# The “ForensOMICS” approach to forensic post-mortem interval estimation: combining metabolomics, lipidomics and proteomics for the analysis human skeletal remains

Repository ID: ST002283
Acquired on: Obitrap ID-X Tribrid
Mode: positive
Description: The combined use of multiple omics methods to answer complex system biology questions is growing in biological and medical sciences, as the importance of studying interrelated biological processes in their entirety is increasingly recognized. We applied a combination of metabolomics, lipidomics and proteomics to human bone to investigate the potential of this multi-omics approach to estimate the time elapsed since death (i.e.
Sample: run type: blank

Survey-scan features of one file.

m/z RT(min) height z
519.139 2.63 3.7e5 -
665.797 2.63 2.6e5 3
1228.872 2.63 2.4e5 1
521.137 2.63 1.8e5 -
581.187 2.63 1.7e5 -
967.665 2.65 2.1e5 -
355.071 2.66 2.4e5 -
704.193 2.66 1.9e5 -
518.369 2.66 4.3e5 -
651.122 2.67 2.9e5 -
666.467 2.67 2.5e5 -
624.957 2.67 2.3e5 -
835.620 2.67 1.9e5 -
602.944 2.67 1.9e5 -
547.404 2.68 3.7e5 -
1184.845 2.69 2.9e5 -
945.652 2.69 2.8e5 2
651.790 2.70 1.8e5 -
636.446 2.71 4.9e5 -
542.425 2.71 1.7e5 -
1140.819 2.72 3.7e5 1
622.774 2.72 1.8e5 -
946.655 2.72 1.7e5 -
902.127 2.73 5.5e5 1
923.638 2.73 4.7e5 2
637.115 2.73 3.1e5 -
1097.796 2.73 2.8e5 -
968.167 2.73 2.6e5 -
732.224 2.73 2.4e5 -
627.102 2.73 2.3e5 -
1096.792 2.75 5.0e5 -
636.781 2.75 5.0e5 -
622.440 2.75 4.2e5 -
519.376 2.75 3.7e5 -
924.641 2.75 3.0e5 -
492.866 2.75 1.9e5 -
808.223 2.75 1.8e5 -
607.764 2.77 3.8e5 -
902.628 2.77 3.3e5 -
536.404 2.77 3.1e5 -
583.076 2.80 3.8e5 -
642.112 2.80 2.4e5 -
816.640 2.81 5.4e5 -
593.089 2.81 5.2e5 -
491.876 2.81 5.1e5 -
549.062 2.81 4.8e5 -
760.542 2.81 4.0e5 -
612.427 2.81 3.7e5 -
651.455 2.81 3.4e5 -
470.351 2.81 3.4e5 -
664.463 2.81 3.3e5 -
532.385 2.81 3.2e5 -
583.410 2.81 2.9e5 -
805.573 2.81 2.7e5 -
627.437 2.81 2.7e5 -
651.485 2.81 2.7e5 2
641.778 2.81 2.6e5 -
730.568 2.81 2.5e5 -
519.712 2.81 2.2e5 -
683.501 2.81 2.2e5 -
572.463 2.81 2.2e5 -
686.505 2.81 2.1e5 -
355.341 2.81 2.0e5 -
828.090 2.81 1.9e5 -
774.593 2.81 1.9e5 -
693.531 2.81 1.9e5 2
989.678 2.81 1.8e5 2
718.026 2.81 1.8e5 -
1168.849 2.81 5.3e5 1
820.599 2.81 4.9e5 1
772.614 2.81 4.7e5 -
866.098 2.81 4.5e5 -
1212.876 2.81 4.3e5 1
497.425 2.81 4.3e5 -
576.411 2.81 4.0e5 -
480.390 2.81 3.9e5 -
464.374 2.81 3.8e5 -
965.717 2.81 3.8e5 -
629.503 2.81 3.6e5 -
686.541 2.81 3.4e5 -
695.511 2.81 3.0e5 2
612.505 2.81 3.0e5 -
888.111 2.81 2.9e5 -
673.529 2.81 2.7e5 -
656.531 2.81 2.6e5 -
531.387 2.81 2.3e5 -
801.062 2.81 2.3e5 -
740.038 2.81 2.1e5 -
575.413 2.81 2.1e5 -
568.442 2.81 2.1e5 -
777.577 2.81 2.1e5 -
608.098 2.81 1.9e5 -
849.599 2.81 1.9e5 1
845.088 2.81 1.9e5 -
607.458 2.81 1.9e5 -
729.592 2.81 1.8e5 -
872.116 2.81 1.8e5 -
643.483 2.81 1.8e5 -
612.468 2.81 1.7e5 -
663.455 2.84 2.0e5 -
